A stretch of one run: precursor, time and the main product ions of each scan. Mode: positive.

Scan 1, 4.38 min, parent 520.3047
520.3037 100
518.2930 79
518.1481 18
517.2936 18
500.2603 17
456.3069 27
454.2930 56
453.1679 16
440.2775 19
428.6878 17
426.2382 18
422.1969 17
421.2784 19
408.1971 18
400.2963 17
290.1515 16
279.0414 15
274.1515 16
271.1971 17
265.1648 22
263.1419 21
261.1287 17
255.1674 17
250.1482 17
237.1621 21
233.1566 28
211.0771 22
205.0790 16
187.0720 17
177.0611 24
141.0744 16
133.0993 34
120.0809 24
116.0724 18
103.0654 19
87.0411 18

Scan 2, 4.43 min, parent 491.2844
491.2831 100
489.3183 5
489.1799 3
476.2384 3
472.3587 4
454.2533 3
421.2700 7
420.2679 16
419.2617 93
387.2097 6
369.1933 8
361.2175 4
351.2333 3
351.1830 9
333.2153 4
333.1779 3
320.2024 4
259.0898 4
258.1859 4
247.0892 3
243.1409 3
229.1574 3
229.0740 3
227.1780 3
209.1324 7
185.0937 3
171.1163 3
159.1147 3
157.1012 4
135.1222 3
131.0834 3
123.0441 3
119.0830 3

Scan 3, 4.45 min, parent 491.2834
491.2827 96
489.3142 6
489.2458 4
433.2825 3
421.2658 4
420.2644 18
419.2624 100
370.1945 3
369.2054 4
361.2224 4
351.1837 7
333.1659 3
295.1679 3
255.1718 4
249.1634 3
229.0740 4
211.0726 3
209.1340 3
199.1457 5
159.1175 7
145.1009 3
135.1239 5
128.0738 5

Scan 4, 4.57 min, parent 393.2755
391.2013 44
377.2296 58
357.2465 41
342.2394 60
293.2062 40
271.1685 100
252.1867 36
227.1792 39
226.1305 37
225.1593 48
215.1033 39
201.1267 42
201.0918 77
192.0768 41
184.0768 41
183.0824 38
179.0908 55
178.0984 33
175.1054 44
175.0759 96
171.0334 33
161.1306 34
159.1144 38
159.0804 42
151.1119 48
147.0796 83
145.1065 41
145.0632 32
137.0936 42
137.0585 72
131.0859 61
123.9191 37
109.1026 73
107.0854 44
91.0543 36
79.0522 33

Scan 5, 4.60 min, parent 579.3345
579.3347 100
577.3307 16
577.2776 9
576.3249 6
554.6216 7
544.3661 7
526.2949 9
520.2389 7
508.3103 10
507.3147 54
497.2980 6
460.2161 7
453.7693 7
407.2118 6
403.2181 6
355.2635 17
337.2501 7
322.1663 6
312.1897 9
289.2280 6
289.0522 6
259.1321 7
255.1104 9
251.0812 7
247.1437 7
245.0744 7
227.1062 6
177.0547 13
168.0756 8
163.0723 6
151.0730 6
148.0056 13
147.0826 6
133.0987 8
130.0703 8
95.0479 6

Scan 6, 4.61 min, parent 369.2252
369.2236 100
367.2026 5
355.2647 10
335.2415 4
319.2414 5
289.2127 4
271.1645 4
259.0819 4
255.2144 5
229.9309 4
227.1790 7
225.1640 5
215.1845 4
213.1643 11
211.1498 4
209.1311 5
189.1237 4
187.1525 5
187.1153 4
185.1294 5
183.1174 11
169.0965 4
160.1206 4
159.1158 10
157.0989 4
145.1009 10
143.0864 6
133.1023 4
123.1165 7
119.0876 4
117.0693 4
109.1010 6
107.0822 4
105.0693 6
99.0408 5
91.0517 5

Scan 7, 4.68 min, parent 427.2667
427.2663 100
425.2433 6
410.2534 5
371.2198 5
353.2409 5
341.8915 4
337.2346 5
331.0797 4
322.9946 5
319.1049 4
316.3481 4
297.1829 8
277.1790 6
268.1819 4
265.1962 4
238.1665 4
237.1643 6
225.1242 5
213.1617 6
211.0891 5
211.0691 6
207.0853 6
182.1077 5
174.0529 6
173.0967 5
169.9830 4
167.0257 4
161.1335 5
149.9291 4
147.1150 4
147.0410 4
144.1154 4
136.8610 5
133.1021 8
101.0691 4
93.0740 5

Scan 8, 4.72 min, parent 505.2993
505.2993 100
503.3366 12
486.2566 3
443.2563 2
435.2799 3
434.2812 17
433.2774 74
413.2721 2
411.2512 3
373.2734 3
371.2215 2
356.2670 3
355.2595 5
211.1482 3
161.1308 2
151.1112 2
147.1168 3
123.1215 2
100.0763 3

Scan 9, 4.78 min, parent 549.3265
549.3259 100
547.3639 20
546.3209 2
517.2011 2
501.5302 2
491.3239 2
479.3108 2
478.3079 15
477.3055 43
463.2934 2
447.2668 2
445.2274 2
431.2366 3
419.2585 2
412.2324 2
399.1569 2
363.2204 2
355.2598 2
353.2386 2
345.2382 3
345.1963 2
345.1606 3
338.1278 3
319.2514 2
307.1460 2
291.1622 3
265.1672 3
255.1160 3
215.1402 2
199.1480 3
189.1106 2
177.0525 3
153.0713 2
137.0562 3
100.0765 2
96.0859 2

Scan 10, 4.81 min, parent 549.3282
549.3275 100
547.3710 16
545.2097 4
533.3423 3
531.3593 5
529.3518 5
528.2048 3
521.8706 3
518.1884 4
483.2643 3
479.3005 4
478.3065 9
477.3060 40
455.3211 3
455.1413 3
443.2390 3
416.3316 3
411.2957 3
399.3317 3
356.2689 3
355.2593 5
328.1817 3
325.1047 4
307.1735 3
275.2079 3
243.0876 4
237.0925 3
215.0811 4
185.1032 4
177.0537 5
175.1169 4
159.1196 6
158.0881 5
149.0697 4
105.0759 4
95.0873 3

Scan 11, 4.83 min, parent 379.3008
379.3016 100
362.2734 30
361.2806 34
345.2621 15
344.2656 41
326.2489 14
256.1845 14
255.1778 14
245.1929 25
224.1231 14
203.1812 14
203.1078 13
199.1167 23
196.0978 15
175.0792 14
169.1077 14
163.1125 15
163.0782 18
161.1381 18
159.1169 18
157.1040 32
151.0784 24
149.0973 15
147.1166 28
135.1208 16
133.1023 25
131.0884 14
128.0620 18
123.1181 21
121.0647 25
117.0691 23
113.0588 15
109.1016 28
105.0691 16
97.0667 42
95.0868 30

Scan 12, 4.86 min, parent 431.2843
431.2825 100
429.2648 9
415.3367 3
374.2795 5
355.2708 10
299.2101 4
290.0681 4
289.0567 3
286.2313 3
265.7195 3
261.0480 5
227.1796 4
213.1655 6
209.0510 3
203.1113 3
201.1622 3
199.1505 5
197.1353 3
195.1197 4
187.1513 3
175.1478 4
173.1356 4
163.1144 3
161.1322 3
159.1183 5
157.0999 3
151.1041 3
147.1194 4
143.1004 4
127.8981 3
125.1077 3
121.0994 4
119.0870 6
109.1038 3
93.0731 3
93.0443 3

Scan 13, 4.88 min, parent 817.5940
391.2871 3
379.3030 5
374.2827 11
373.2793 47
356.2714 27
355.2678 100
353.2522 6
343.2675 4
338.2622 4
337.2583 14
320.2482 4
319.2487 4
313.2206 3
207.1414 3
195.1421 4
181.1255 5
177.1297 3
161.1360 5
159.1208 10
149.1358 4
147.1176 4

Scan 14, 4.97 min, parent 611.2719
591.3086 12
549.3124 18
512.2105 10
511.2115 19
490.3106 10
489.2946 15
473.2607 12
462.2776 10
437.1757 35
420.1501 18
414.2695 11
413.2418 25
396.2326 10
395.2259 10
378.0984 16
337.2492 11
271.1407 10
263.1420 11
213.9731 12
211.9329 14
207.0442 10
195.9593 11
190.9546 13
178.0608 19
177.9502 22
177.0567 100
172.9440 21
168.1075 14
162.0561 13
154.9359 18
149.0587 12
148.0722 11
145.0320 19
136.9242 14
126.0224 11
113.9651 14

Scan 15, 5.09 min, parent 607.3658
607.3660 100
605.3693 2
605.2593 3
569.2407 3
548.3754 3
547.3378 3
543.1276 3
536.3490 9
535.3441 36
502.6638 3
493.2900 4
489.2759 4
446.2119 3
435.2071 2
432.2745 4
430.7314 3
413.2598 5
371.2513 4
359.8718 2
356.2680 2
317.1792 3
313.1895 3
304.1905 2
301.2299 2
291.1566 3
289.1530 5
277.1382 3
276.2487 2
271.1411 6
243.1870 2
183.1621 2
168.0996 3
166.0852 8
162.0612 3
149.0758 4
139.1119 2

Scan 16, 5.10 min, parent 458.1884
416.1498 5
393.2909 4
391.1555 3
355.1985 3
354.2027 7
353.1989 55
337.2012 3
336.1917 17
335.1885 100
331.1214 4
318.1815 3
317.1775 44
274.1316 3
245.0869 4
185.1330 4
161.1352 4
153.1002 7
148.1186 4
105.0718 6
95.0904 3
86.0331 3

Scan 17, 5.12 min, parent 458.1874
455.2456 5
441.2795 6
437.2258 5
413.1773 5
371.2344 6
354.2023 6
353.2021 47
351.1642 6
336.1965 21
335.1892 100
334.1512 6
318.1799 14
317.1808 38
315.1591 5
281.2306 5
269.1872 5
266.1529 4
243.1725 5
216.8439 5
216.1390 4
215.1348 5
197.0918 7
196.0890 6
188.1115 5
175.1479 7
171.1187 5
166.0789 5
159.1146 4
158.1044 6
158.0219 5
137.0493 4
112.0778 5
108.0589 4
99.0803 4
97.0624 4
92.0578 5

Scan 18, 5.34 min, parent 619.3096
619.3080 100
601.2946 13
558.0204 38
550.4099 12
550.3667 15
549.3601 33
540.0065 77
534.2560 11
522.2556 23
520.2712 19
502.2531 13
484.2491 24
478.9783 12
477.9921 48
477.2638 12
476.2510 13
475.9923 34
455.9826 13
443.2361 13
415.9674 14
413.9840 11
413.2722 13
409.1697 21
395.2590 14
393.9661 29
390.1779 15
353.9633 18
349.1602 13
331.9536 27
273.1783 12
230.0421 16
204.9789 20
173.1337 14
163.0581 26
162.0561 23
148.0042 23

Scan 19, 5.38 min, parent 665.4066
665.4072 100
663.3405 3
662.4232 2
620.4072 3
595.3988 2
594.3846 7
593.3843 15
587.2543 3
583.2787 2
569.2426 3
554.2051 3
542.2474 3
531.1349 2
511.3205 2
502.3027 4
501.2875 2
489.2953 5
481.3014 2
471.2748 6
467.2660 2
463.8517 3
460.0237 2
430.9706 3
400.0930 2
359.2362 2
207.0564 3
203.0681 2
200.1136 2
185.1314 2
181.0588 3
173.0967 2
166.0864 2
165.0913 4
159.0957 3
155.0075 3
132.0113 2

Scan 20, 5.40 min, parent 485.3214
485.3245 100
483.3152 29
469.3023 15
447.2832 13
447.2454 16
445.2080 26
444.2032 33
437.2622 15
414.8476 18
392.4240 13
392.2743 14
383.1346 16
356.1750 17
355.1982 16
353.2028 14
341.2333 20
337.2033 19
336.1941 18
335.1902 25
327.1374 14
318.1762 15
308.0372 16
293.1848 16
285.1881 15
285.1131 20
272.1536 14
268.9101 14
265.2009 15
265.1187 15
251.1786 15
191.1079 15
157.0985 28
131.0833 19
105.0669 22
95.0942 14
93.0676 23

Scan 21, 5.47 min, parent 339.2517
339.2490 100
337.2209 20
319.2079 15
303.8962 16
276.1433 19
261.1242 15
259.1683 15
259.1011 15
253.1175 18
224.1052 14
222.0123 27
211.1588 15
202.9381 15
199.0685 18
198.1131 18
197.0541 17
193.1334 15
191.0807 15
190.0763 17
177.9880 17
174.1001 19
167.0591 15
160.1206 14
159.1185 14
159.0282 16
150.0630 14
149.1026 18
147.1123 22
144.0939 16
144.0462 16
142.0418 18
131.1199 16
107.0892 19
97.0977 16
91.0555 15
80.0505 18

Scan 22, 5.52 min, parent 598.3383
596.2776 5
463.2717 5
458.2573 7
457.2581 13
357.2791 3
356.2638 5
355.2609 12
353.1943 3
338.2596 4
337.2500 6
273.1847 3
243.1745 3
208.0588 10
199.1454 3
191.0601 4
190.0497 20
188.0699 3
187.1475 3
172.0382 4
171.1160 3
162.0538 18
148.0412 4
148.0001 4
147.0633 8
146.0601 100
145.1023 5
135.1153 4
128.0469 4
109.1031 4
105.0678 3

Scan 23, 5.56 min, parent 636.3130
636.3120 32
413.2652 6
355.2662 3
248.0428 3
247.0417 11
246.0375 100

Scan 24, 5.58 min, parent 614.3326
612.3889 4
595.3536 4
533.4838 4
532.6255 4
520.2660 3
475.1199 3
413.2341 3
356.2669 8
355.2625 33
337.2500 3
293.2071 3
283.8806 3
273.1862 4
255.2121 4
229.1658 3
227.1427 7
225.0596 4
224.0551 9
215.1903 3
207.0525 5
206.0852 3
206.0444 19
190.0488 5
163.0582 18
162.0553 100
159.1135 5
157.0937 4
147.1176 3
145.1026 3
134.0590 5
132.9748 3
121.1003 3
77.0430 4
55.8944 3

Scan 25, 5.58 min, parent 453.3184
453.3175 100
448.2494 12
447.2412 13
441.2017 11
429.2282 13
414.3219 13
414.2640 17
413.2705 20
360.8646 11
341.2668 11
323.2734 12
288.8966 11
277.2137 20
227.1770 12
225.1689 12
219.0951 11
199.1133 11
197.1322 16
193.9409 11
185.1343 15
175.1464 15
173.1317 12
171.1158 17
161.1385 12
159.1241 25
153.1250 19
149.1310 11
146.0260 11
135.1160 16
133.1045 18
129.0672 11
119.0843 17
109.0970 18
107.0529 12
105.0723 13
97.0744 12

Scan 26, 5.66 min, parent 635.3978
635.3970 100
565.3850 2
564.3791 7
563.3759 26
413.2686 1
247.0432 1
246.0379 8

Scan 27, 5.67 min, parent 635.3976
635.3988 100
565.3865 3
564.3797 7
563.3755 29
247.0419 2
246.0387 7

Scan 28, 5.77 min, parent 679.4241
679.4235 100
677.3930 9
605.7843 4
587.1799 4
578.3546 4
570.8018 5
566.4407 4
563.2562 6
549.7643 4
532.5065 5
500.9278 5
488.1870 5
463.7326 4
463.5229 5
456.9552 4
456.7639 5
437.1840 5
431.1859 6
430.2370 6
413.2586 5
400.6600 6
383.1586 6
374.7921 4
365.2663 4
354.0768 4
353.1983 6
351.2508 4
337.2468 5
335.2164 5
301.1751 5
189.1620 4
153.0955 5
139.9975 4
139.0793 5
119.0917 6
98.9854 5

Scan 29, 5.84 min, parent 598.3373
437.1943 4
373.2723 4
356.2670 13
355.2626 57
353.2048 4
338.2593 3
337.2547 3
301.1580 4
254.2103 4
245.1550 5
227.1818 4
213.1650 7
211.1503 3
209.1618 3
208.0599 17
191.0570 3
190.0509 38
185.1362 3
163.0601 6
162.0546 10
147.1171 7
147.0633 18
146.0602 100
145.1005 6
128.0514 4
119.0875 4

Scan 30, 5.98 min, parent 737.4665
737.4672 100
719.4937 6
666.4326 6
665.4449 17
644.7617 7
640.2669 9
583.2803 6
542.1234 5
511.0201 6
497.9778 5
483.0506 5
472.2216 5
464.3838 5
451.9206 5
446.1495 8
438.2021 10
437.1973 12
437.0343 6
392.9209 6
369.1290 5
345.1996 7
338.1086 7
335.1070 6
311.2034 6
300.1857 5
295.2054 6
272.1311 6
265.9586 6
195.1416 6
189.1319 5
171.1196 8
162.0913 6
149.1318 5
137.0564 5
136.0732 6
121.1003 6

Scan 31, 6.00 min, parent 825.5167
825.5196 100
823.5065 11
644.5547 8
614.4411 8
610.9965 8
593.1877 8
569.5012 8
555.8874 9
550.7781 8
542.4892 8
521.7670 9
509.3318 7
467.1848 9
464.8206 8
435.6971 8
403.7483 8
371.0679 8
369.1851 8
362.2066 8
351.1879 9
335.2431 8
309.1133 8
298.8818 8
296.0360 8
265.2135 9
255.1167 9
247.0810 8
242.1468 8
231.1414 8
229.1569 9
207.1712 8
196.7975 12
148.0559 7
136.0714 9
123.1103 8
107.0509 10

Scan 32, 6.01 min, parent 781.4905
781.4896 100
779.4246 8
779.3838 8
768.9744 8
767.9160 8
718.3530 7
692.4249 7
676.6345 8
646.9897 8
590.3732 8
567.0132 7
564.9890 7
555.3672 7
555.2782 7
509.2152 7
504.9759 7
498.2884 8
483.1414 8
482.2141 11
471.8718 7
471.3164 7
437.1898 7
421.8827 7
403.0735 8
358.2872 12
357.2736 24
355.2595 16
346.9165 9
342.0717 8
336.2251 7
307.1626 8
291.2634 7
279.2341 7
157.0813 7
141.0698 7
135.0830 15

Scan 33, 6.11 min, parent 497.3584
497.3533 100
495.3162 16
482.3344 10
466.2571 10
449.2549 19
447.2365 11
439.2213 10
431.7472 17
417.8172 10
413.2394 15
399.6561 10
397.2601 12
383.2478 10
359.2161 10
358.2802 12
357.2770 21
353.8372 11
335.2414 10
328.0696 10
325.1022 11
311.1260 11
298.7303 11
286.1459 10
275.0047 10
267.1723 10
261.1883 11
254.0983 10
247.2246 11
231.1821 10
213.1392 10
209.1213 11
207.0966 10
175.0220 10
119.0829 11
109.0449 10
107.0899 10

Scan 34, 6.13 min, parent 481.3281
481.3271 100
479.3089 4
463.3126 3
460.2047 3
439.2651 4
438.2658 4
437.2634 11
436.2527 5
435.2464 7
433.2505 5
431.2556 3
397.3367 3
397.2729 8
397.2239 4
391.1733 5
369.8741 3
362.7705 3
341.2127 4
335.2525 3
309.1937 3
307.2816 8
306.2787 9
287.2030 3
285.2255 5
230.9298 3
191.1032 9
183.1220 4
175.0458 3
160.0678 4
149.0943 3
143.0912 3
137.1309 3
136.0621 3
135.1200 3
126.0257 3
109.1052 3

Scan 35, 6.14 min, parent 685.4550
685.4565 100
683.4444 10
670.1912 12
668.9360 14
628.9391 9
627.3946 11
544.0089 9
519.2272 9
495.9835 9
486.7604 9
475.3111 9
471.7595 9
467.2797 11
450.7465 9
449.2598 11
447.2339 20
397.2081 11
387.8736 9
373.2693 10
371.2076 20
347.1273 10
297.2275 18
294.2226 10
283.1209 13
269.0865 11
267.1595 9
185.1398 9
177.0521 15
135.1176 9
131.0719 9
130.1089 10
130.0614 9
126.1329 10
126.0615 10
117.0955 10
89.0407 11

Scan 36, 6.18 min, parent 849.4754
735.4132 10
734.4073 12
688.7625 13
635.0408 9
630.6300 9
621.3229 18
570.3386 12
569.3304 17
551.3159 11
549.3063 14
541.3401 17
525.3016 27
498.3768 9
481.2509 23
480.2466 100
456.2520 10
436.2271 9
429.2534 10
428.2508 22
413.2274 10
412.2212 22
407.0502 10
384.2265 23
382.2559 9
316.1721 21
315.1677 36
299.1369 15
288.1754 12
287.2238 10
287.1747 59
271.1420 15
259.1825 15
229.1551 18
161.1359 9
113.1115 9
81.0335 10

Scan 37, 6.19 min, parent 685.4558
685.4573 100
664.4597 15
610.7161 15
609.3119 16
599.8659 26
599.3835 33
544.9828 15
543.7583 15
541.0684 15
485.6512 18
474.5007 15
469.5425 17
445.1714 15
437.6868 16
432.2495 24
429.2271 21
429.0851 16
423.2350 15
422.7036 20
399.2112 18
371.2114 21
357.2840 17
351.1909 17
293.2071 17
264.1093 15
231.1684 15
214.0370 14
204.0923 16
160.8937 17
157.1385 17
148.0146 15
137.0959 30
121.1025 17
120.0782 14
107.0889 19
90.9720 14

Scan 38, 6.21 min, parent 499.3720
497.8020 66
497.3197 100
484.3067 15
477.1949 16
461.7919 32
461.2913 29
449.2651 19
435.2402 15
435.1282 14
430.8386 16
409.8662 14
368.4034 15
366.8556 18
361.6615 14
359.1254 15
354.2110 14
353.4294 15
353.1454 17
341.1306 14
328.0045 14
325.1664 17
301.8408 14
300.8780 15
275.0928 15
270.1503 14
247.0877 15
193.1967 14
180.1425 22
167.0743 19
157.0935 17
147.1162 15
143.0789 14
137.0958 21
137.0585 14
125.0967 15
105.0681 16

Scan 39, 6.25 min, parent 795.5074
795.5049 100
793.5233 6
786.0687 5
748.2444 6
729.3276 5
724.4941 8
723.4818 16
690.7570 6
681.2079 6
660.1572 6
639.2325 6
606.4447 5
593.2023 6
580.6370 8
574.6694 6
557.7401 6
554.2432 5
518.3757 7
486.9489 5
481.3167 5
481.2627 5
475.7401 7
469.1420 5
448.8365 6
448.2386 5
424.2418 6
374.2299 5
339.8983 5
330.2170 5
305.7009 6
254.1491 5
226.0647 5
201.8888 6
185.1262 6
130.0839 5
107.0885 5

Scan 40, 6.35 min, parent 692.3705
692.3683 100
647.6474 4
620.6906 4
606.8903 4
606.4255 4
599.5231 4
577.3703 5
560.5844 4
550.3227 6
537.2877 4
532.7407 4
511.0562 4
505.9951 4
479.7858 4
450.1686 4
444.8698 4
430.7527 4
413.4325 4
405.3118 4
405.1757 4
379.2463 4
367.1761 4
364.2261 4
339.1184 4
336.2133 5
336.1779 7
321.2037 5
292.1871 4
266.2116 4
241.1024 4
224.1441 4
196.1311 11
167.1131 4
163.1485 6
159.1174 4
117.0698 4

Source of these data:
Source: Mus musculus
MS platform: maXis
Treatment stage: Treatment
Material: feces
Method: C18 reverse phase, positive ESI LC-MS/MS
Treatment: pHMO in drinking water
Time: day of treatment: d4
Keywords: Metabolomics
MassIVE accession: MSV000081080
